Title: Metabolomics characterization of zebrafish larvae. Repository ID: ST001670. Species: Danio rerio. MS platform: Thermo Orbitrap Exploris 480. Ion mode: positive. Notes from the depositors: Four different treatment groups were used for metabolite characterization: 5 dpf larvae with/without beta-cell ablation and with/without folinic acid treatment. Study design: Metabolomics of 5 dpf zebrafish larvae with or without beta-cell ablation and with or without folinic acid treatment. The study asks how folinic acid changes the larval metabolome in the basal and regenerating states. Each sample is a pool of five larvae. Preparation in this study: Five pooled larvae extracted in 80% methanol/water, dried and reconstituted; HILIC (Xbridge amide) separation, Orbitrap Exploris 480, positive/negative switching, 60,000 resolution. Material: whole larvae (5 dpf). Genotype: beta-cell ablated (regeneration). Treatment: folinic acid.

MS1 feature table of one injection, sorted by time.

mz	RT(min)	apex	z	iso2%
191.103	7.28	1.4e5	-	-
260.087	7.28	1.4e5	-	-
427.061	7.28	1.2e5	-	-
398.204	7.28	1.1e5	-	-
340.260	7.28	9.4e4	-	-
164.074	7.28	8.9e4	-	-
273.102	7.28	8.8e4	-	-
592.187	7.28	8.2e4	-	-
299.100	7.29	5.8e5	1	-
343.098	7.29	5.0e5	-	-
414.235	7.29	2.7e5	-	-
303.159	7.29	2.4e5	-	-
318.105	7.29	2.4e5	-	-
176.092	7.29	2.3e5	-	-
213.054	7.29	2.0e5	-	-
262.086	7.29	1.9e5	-	-
248.113	7.29	1.9e5	-	-
349.055	7.29	1.6e5	-	-
330.073	7.29	1.5e5	-	-
146.051	7.29	1.0e5	-	-
218.139	7.29	8.9e4	-	-
417.162	7.29	8.6e4	-	-
246.145	7.31	7.9e5	-	-
363.076	7.31	4.5e5	-	-
154.064	7.31	4.3e5	-	-
327.106	7.31	3.5e5	-	-
269.161	7.31	2.8e5	-	-
174.124	7.31	2.3e5	-	-
442.053	7.31	2.0e5	-	-
547.103	7.31	1.9e5	-	-
322.107	7.31	1.9e5	-	-
168.036	7.31	1.8e5	-	-
303.092	7.31	1.4e5	-	-
641.224	7.31	1.3e5	-	-
483.121	7.31	1.1e5	-	-
489.135	7.31	1.1e5	-	-
80.279	7.31	1.0e5	-	-
362.073	7.31	1.0e5	-	-
202.073	7.31	9.5e4	-	-
79.024	7.31	8.8e4	-	-
519.127	7.32	8.0e5	1	-
531.149	7.32	6.3e5	-	-
186.059	7.32	5.0e5	-	-
326.207	7.32	4.4e5	1	-
143.081	7.32	3.2e5	-	-
243.080	7.32	2.8e5	-	-
432.209	7.32	2.4e5	-	-
212.114	7.32	2.3e5	-	-
177.087	7.32	2.3e5	-	-
86.096	7.32	1.5e5	-	-
179.048	7.32	1.4e5	-	-
131.034	7.32	1.4e5	-	-
269.117	7.32	1.4e5	-	-
530.145	7.32	1.4e5	-	-
639.073	7.33	5.9e5	1	-
162.112	7.33	2.8e5	-	-
88.051	7.33	1.9e5	-	-
146.980	7.33	1.4e5	-	-
654.092	7.33	1.4e5	-	-
151.064	7.33	1.4e5	-	-
326.108	7.33	1.4e5	-	-
135.060	7.34	7.4e5	-	-
149.058	7.34	7.4e5	-	-
216.014	7.34	7.2e5	-	-
195.017	7.34	6.8e5	-	-
445.061	7.34	5.8e5	-	-
675.283	7.34	5.2e5	1	-
743.187	7.34	4.5e5	-	-
245.161	7.34	4.2e5	-	-
175.071	7.34	4.1e5	-	-
249.999	7.34	3.2e5	-	-
845.151	7.34	2.9e5	-	-
309.129	7.34	2.0e5	-	-
364.107	7.34	1.9e5	-	-
170.096	7.34	1.9e5	-	-
570.133	7.34	1.9e5	-	-
106.062	7.34	1.7e5	-	-
458.165	7.34	1.5e5	-	-
122.995	7.34	1.5e5	-	-
123.980	7.34	1.4e5	-	-
128.904	7.34	1.3e5	-	-
429.966	7.34	1.2e5	-	-
767.303	7.34	1.1e5	-	-
207.097	7.34	1.1e5	-	-
194.033	7.35	6.6e5	-	-
469.130	7.35	3.1e5	-	-
405.069	7.35	2.0e5	-	-
576.146	7.35	1.9e5	-	-
262.129	7.35	1.9e5	-	-
778.099	7.35	1.2e5	-	-
194.118	7.36	4.1e5	-	-
475.144	7.36	3.9e5	-	-
533.113	7.36	3.2e5	-	-
601.133	7.36	2.5e5	-	-
373.172	7.36	2.2e5	-	-
268.104	7.36	2.1e5	-	-
624.258	7.36	1.8e5	-	-
122.995	7.36	1.4e5	-	-
246.054	7.36	1.3e5	-	-
725.219	7.37	4.1e5	-	-
198.097	7.37	2.5e5	-	-
258.061	7.37	1.3e5	-	-
513.179	7.38	8.4e5	-	-
182.109	7.38	7.0e5	-	-
135.088	7.38	6.2e5	-	-
818.329	7.38	4.9e5	-	-
105.035	7.38	4.4e5	-	-
584.089	7.38	4.2e5	1	-
625.219	7.38	3.7e5	-	-
300.136	7.38	3.5e5	-	-
135.085	7.38	2.9e5	-	-
76.037	7.38	2.6e5	-	-
817.325	7.38	2.3e5	-	-
276.071	7.38	2.2e5	-	-
731.179	7.38	2.2e5	-	-
285.136	7.38	2.0e5	-	-
537.167	7.38	2.0e5	-	-
267.125	7.38	1.9e5	-	-
455.225	7.38	1.6e5	-	-
75.787	7.38	1.5e5	-	-
512.176	7.38	1.5e5	-	-
135.102	7.38	1.4e5	-	-
194.045	7.38	1.3e5	-	-
226.150	7.38	1.2e5	-	-
76.038	7.40	7.5e5	-	-
605.286	7.40	5.9e5	-	-
705.259	7.40	5.5e5	-	-
105.037	7.40	3.6e5	-	-
325.129	7.40	3.0e5	-	-
604.282	7.40	2.6e5	-	-
704.257	7.40	2.3e5	-	-
238.038	7.40	2.1e5	-	-
175.090	7.40	2.1e5	-	-
239.117	7.40	1.5e5	-	-
88.078	7.40	1.3e5	-	-
416.033	7.41	6.9e5	-	-
342.105	7.41	3.3e5	-	-
346.160	7.41	2.3e5	-	-
491.199	7.41	1.8e5	-	-
289.144	7.42	7.4e5	-	-
263.087	7.42	6.9e5	-	-
88.039	7.42	6.0e5	-	-
139.055	7.42	5.8e5	-	-
144.066	7.42	3.9e5	-	-
324.059	7.42	3.7e5	-	-
219.116	7.42	3.3e5	-	-
417.161	7.42	3.1e5	-	-
228.115	7.42	3.0e5	-	-
353.105	7.42	2.7e5	-	-
201.087	7.42	2.6e5	-	-
350.120	7.42	2.5e5	-	-
486.126	7.42	2.5e5	-	-
562.200	7.42	2.0e5	-	-
603.371	7.42	1.9e5	-	-
360.140	7.42	1.8e5	-	-
363.198	7.42	1.7e5	-	-
522.073	7.42	1.6e5	-	-
74.024	7.42	1.5e5	-	-
310.114	7.42	1.4e5	-	-
288.141	7.42	1.4e5	-	-
477.182	7.42	1.4e5	-	-
415.030	7.42	1.1e5	-	-
285.085	7.43	8.5e5	-	-
249.108	7.43	7.6e5	-	-
244.137	7.43	4.0e5	-	-
433.060	7.43	4.0e5	-	-
474.104	7.43	3.0e5	-	-
249.072	7.43	3.0e5	-	-
335.077	7.43	2.7e5	-	-
247.057	7.43	2.3e5	-	-
572.215	7.43	2.3e5	-	-
245.077	7.43	2.1e5	-	-
109.028	7.43	2.0e5	-	-
320.145	7.43	1.9e5	-	-
286.099	7.43	1.6e5	-	-
348.082	7.43	1.5e5	-	-
564.179	7.43	1.4e5	-	-
377.130	7.43	1.4e5	-	-
424.097	7.43	1.4e5	-	-
540.180	7.43	1.0e5	-	-
255.134	7.44	8.3e5	-	-
319.100	7.44	7.3e5	-	-
289.156	7.44	6.4e5	-	-
416.048	7.44	6.3e5	-	-
384.129	7.44	6.1e5	1	16
248.088	7.44	6.1e5	-	-
219.005	7.44	5.3e5	-	-
379.084	7.44	4.5e5	-	-
184.044	7.44	4.2e5	-	-
398.203	7.44	4.2e5	-	-
444.032	7.44	4.1e5	-	-
771.130	7.44	3.9e5	-	-
268.069	7.44	3.6e5	-	-
811.146	7.44	3.2e5	-	-
191.094	7.44	3.2e5	-	-
237.016	7.44	3.1e5	-	-
248.124	7.44	2.9e5	-	-
336.127	7.44	2.6e5	-	-
744.083	7.44	2.6e5	-	-
406.161	7.44	2.6e5	-	-
171.096	7.44	2.6e5	-	-
76.908	7.44	2.4e5	-	-
329.014	7.44	2.3e5	-	-
422.036	7.44	2.2e5	-	-
258.153	7.44	2.1e5	-	-
306.076	7.44	1.7e5	-	-
364.065	7.44	1.6e5	-	-
277.968	7.44	1.6e5	-	-
174.112	7.44	1.5e5	-	-
719.040	7.44	1.4e5	-	-
292.114	7.44	1.4e5	-	-
85.076	7.44	1.4e5	-	-
545.148	7.44	1.3e5	-	-
364.099	7.44	1.3e5	-	-
404.025	7.44	1.3e5	-	-
258.109	7.44	1.2e5	-	-
318.096	7.44	1.2e5	-	-
363.114	7.44	1.1e5	-	-
405.198	7.44	1.1e5	-	-
362.171	7.44	9.4e4	-	-
271.077	7.44	8.5e4	-	-
320.158	7.45	6.9e5	-	-
414.885	7.45	6.4e5	-	-
357.934	7.45	5.3e5	-	-
249.047	7.45	4.7e5	-	-
231.098	7.45	4.6e5	-	-
725.926	7.45	4.4e5	1	-
161.038	7.45	4.3e5	-	-
275.160	7.45	4.1e5	-	-
247.094	7.45	3.8e5	-	-
300.984	7.45	3.8e5	-	-
273.037	7.45	3.4e5	-	-
186.016	7.45	2.6e5	-	-
144.982	7.45	2.6e5	-	-
495.025	7.45	2.5e5	-	-
689.157	7.45	2.5e5	-	-
217.118	7.45	2.4e5	-	-
512.051	7.45	2.3e5	-	-
425.177	7.45	2.2e5	-	-
360.207	7.45	2.2e5	-	-
275.935	7.45	2.2e5	-	-
73.791	7.45	2.0e5	-	-
507.027	7.45	2.0e5	-	-
394.074	7.45	1.8e5	-	-
191.066	7.45	1.8e5	-	-
319.154	7.45	1.6e5	-	-
146.980	7.45	1.6e5	-	-
373.912	7.45	1.5e5	-	-
322.124	7.45	1.4e5	-	-
163.071	7.45	1.4e5	-	-
430.862	7.45	1.4e5	-	-
280.139	7.45	9.8e4	-	-
247.104	7.45	8.6e4	-	-
627.949	7.46	8.9e5	1	16
176.128	7.46	6.6e5	-	-
221.037	7.46	6.5e5	-	-
203.007	7.46	5.8e5	-	-
207.005	7.46	5.6e5	-	-
189.123	7.46	5.0e5	-	-
316.150	7.46	5.0e5	-	-
522.019	7.46	4.5e5	-	-
131.069	7.46	3.7e5	-	-
267.057	7.46	3.7e5	-	-
218.984	7.46	3.3e5	-	-
213.025	7.46	2.9e5	-	-
489.115	7.46	2.9e5	-	-
241.119	7.46	2.7e5	-	-
123.055	7.46	2.4e5	-	-
544.991	7.46	2.4e5	-	-
221.077	7.46	2.3e5	-	-
259.957	7.46	2.2e5	-	-
378.151	7.46	2.2e5	-	-
274.125	7.46	2.1e5	-	-
234.108	7.46	2.0e5	-	-
263.028	7.46	1.8e5	-	-
413.124	7.46	1.7e5	-	-
199.144	7.46	1.7e5	-	-
240.012	7.46	1.7e5	-	-
283.019	7.46	1.6e5	-	-
370.057	7.46	1.6e5	-	-
459.050	7.46	1.6e5	-	-
247.118	7.46	1.5e5	-	-
346.586	7.46	1.4e5	-	-
244.093	7.46	1.4e5	-	-
106.086	7.46	1.4e5	-	-
92.016	7.46	1.3e5	-	-
332.562	7.46	1.3e5	-	-
317.166	7.46	1.3e5	-	-
221.017	7.46	1.3e5	-	-
152.057	7.46	1.2e5	-	-
525.028	7.46	1.2e5	-	-
617.023	7.46	1.2e5	-	-
642.968	7.46	1.1e5	-	-
564.921	7.46	8.8e4	-	-
289.039	7.46	8.6e4	-	-
223.999	7.46	8.3e4	-	-
570.999	7.47	7.5e5	1	18
231.036	7.47	6.2e5	-	-
287.064	7.47	6.1e5	-	-
193.082	7.47	4.7e5	-	-
284.084	7.47	4.1e5	-	-
158.129	7.47	4.0e5	-	-
222.001	7.47	3.5e5	-	-
246.108	7.47	3.3e5	-	-
127.039	7.47	2.5e5	-	-
344.085	7.47	2.2e5	-	-
314.171	7.47	2.2e5	-	-
146.064	7.47	2.0e5	-	-
126.022	7.47	2.0e5	-	-
201.033	7.47	1.8e5	-	-
164.093	7.47	1.6e5	-	-
148.043	7.47	1.6e5	-	-
447.112	7.47	1.5e5	-	-
133.059	7.47	1.4e5	-	-
471.354	7.47	1.3e5	-	-
82.537	7.47	1.3e5	-	-
224.128	7.47	1.2e5	-	-
768.033	7.47	1.1e5	-	-
360.081	7.47	1.1e5	-	-
162.088	7.47	1.0e5	-	-
312.192	7.47	9.9e4	-	-
356.145	7.47	9.6e4	-	-
589.010	7.47	9.1e4	-	-
246.091	7.49	8.6e5	-	-
447.068	7.49	4.1e5	-	-
307.083	7.49	3.0e5	-	-
124.024	7.49	2.6e5	-	-
255.145	7.49	2.4e5	-	-
285.119	7.49	2.4e5	-	-
313.596	7.49	2.0e5	-	-
332.193	7.49	2.0e5	-	-
653.224	7.49	1.8e5	-	-
190.119	7.49	1.6e5	-	-
556.138	7.49	1.3e5	-	-
586.019	7.49	1.3e5	-	-
270.120	7.49	1.1e5	-	-
294.181	7.49	1.1e5	-	-
384.188	7.49	9.7e4	-	-
100.076	7.49	8.6e4	-	-
579.183	7.49	8.3e4	-	-
637.203	7.50	7.3e5	-	-
271.104	7.50	6.8e5	-	-
641.206	7.50	6.7e5	-	-
625.181	7.50	6.0e5	-	-
214.099	7.50	4.7e5	-	-
640.204	7.50	3.8e5	-	-
167.048	7.50	3.4e5	-	-
350.085	7.50	2.4e5	-	-
636.199	7.50	2.0e5	-	-
354.092	7.50	1.9e5	-	-
319.606	7.50	1.7e5	-	-
624.178	7.50	1.3e5	-	-
356.105	7.50	1.1e5	-	-
257.054	7.50	1.1e5	-	-
358.270	7.50	1.0e5	-	-
258.120	7.50	8.8e4	-	-
199.999	7.51	1.6e5	-	-
695.129	7.51	1.0e5	-	-
669.079	7.51	9.9e4	-	-
597.051	7.51	9.1e4	-	-
495.999	7.52	5.7e5	-	-
93.059	7.52	5.1e5	-	-
887.838	7.52	4.6e5	-	-
183.061	7.52	3.3e5	-	-
513.027	7.52	3.2e5	-	-
349.135	7.52	1.8e5	-	-
251.028	7.52	1.2e5	-	-
333.058	7.52	1.0e5	-	-
715.362	7.52	9.8e4	-	-
93.065	7.52	9.2e4	-	-
585.047	7.52	9.0e4	-	-
133.074	7.53	8.5e5	1	-
502.003	7.53	5.7e5	1	-
249.156	7.53	3.7e5	-	-
142.035	7.53	3.5e5	-	-
352.122	7.53	2.7e5	-	-
482.150	7.53	2.1e5	-	-
574.024	7.53	1.7e5	-	-
578.031	7.53	1.3e5	-	-
494.996	7.53	1.1e5	-	-
744.229	7.53	9.9e4	-	-
506.945	7.53	9.1e4	-	-
181.028	7.54	8.0e5	-	-
887.916	7.54	7.9e5	-	-
140.002	7.54	7.0e5	-	-
335.095	7.54	6.0e5	-	-
168.103	7.54	6.0e5	-	-
154.059	7.54	5.2e5	-	-
367.150	7.54	5.0e5	1	-
170.032	7.54	3.1e5	-	-
214.067	7.54	2.9e5	-	-
888.609	7.54	2.8e5	-	-
191.066	7.54	2.5e5	-	-
639.073	7.54	2.2e5	-	-
888.531	7.54	1.9e5	-	-
770.279	7.54	1.7e5	-	-
319.125	7.54	1.6e5	-	-
306.177	7.54	1.6e5	-	-
230.045	7.54	1.5e5	-	-
547.972	7.54	1.4e5	-	-
